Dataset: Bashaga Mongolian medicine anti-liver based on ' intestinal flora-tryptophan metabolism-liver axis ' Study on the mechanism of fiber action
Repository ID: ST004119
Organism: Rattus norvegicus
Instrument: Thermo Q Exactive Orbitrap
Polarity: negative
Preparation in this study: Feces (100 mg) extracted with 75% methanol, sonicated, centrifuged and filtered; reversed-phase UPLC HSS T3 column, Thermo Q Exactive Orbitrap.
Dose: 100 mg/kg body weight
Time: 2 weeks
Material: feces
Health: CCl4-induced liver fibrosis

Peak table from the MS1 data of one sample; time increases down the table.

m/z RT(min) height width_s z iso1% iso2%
409.1829 2.85 1.1e5 6 - - -
257.1141 2.85 1.1e5 15 - - -
319.0964 2.85 1.1e5 8 - - -
180.0517 2.85 1.1e5 10 - - -
298.1768 2.85 1.1e5 8 - - -
191.0552 2.85 1.1e5 8 - - -
283.1296 2.85 9.9e4 15 - - -
290.0338 2.85 9.7e4 23 - - -
316.1509 2.85 9.6e4 17 - - -
345.1302 2.85 9.3e4 13 - - -
351.1561 2.85 9.2e4 8 - - -
259.0933 2.85 9.2e4 15 - - -
258.0618 2.85 9.1e4 13 - - -
240.0986 2.85 9.1e4 17 - - -
263.0230 2.85 9.0e4 17 - - -
233.0663 2.85 9.0e4 13 - - -
234.0437 2.85 8.7e4 19 - - -
322.0599 2.85 8.4e4 15 - - -
199.0716 2.85 8.1e4 8 - - -
136.0392 2.85 7.7e4 30 - - -
259.0391 2.85 7.6e4 12 - - -
257.0777 2.85 7.5e4 17 - - -
315.1196 2.85 7.5e4 13 - - -
266.0339 2.85 7.4e4 12 - - -
209.0484 2.85 7.4e4 15 - - -
307.0129 2.85 7.3e4 17 - - -
278.1242 2.85 7.3e4 10 - - -
346.1618 2.85 7.1e4 13 - - -
283.0493 2.85 7.0e4 15 - - -
336.0757 2.85 6.7e4 15 - - -
298.1406 2.85 6.7e4 19 - - -
311.0805 2.85 6.4e4 10 - - -
254.0782 2.85 6.2e4 15 - - -
256.0936 2.85 6.2e4 10 - - -
334.0600 2.85 6.1e4 15 - - -
201.0873 2.85 6.0e4 10 - - -
327.1197 2.85 6.0e4 10 - - -
302.0883 2.85 5.9e4 19 - - -
291.0543 2.88 4.5e5 13 - - -
273.1091 2.88 3.8e5 15 - - -
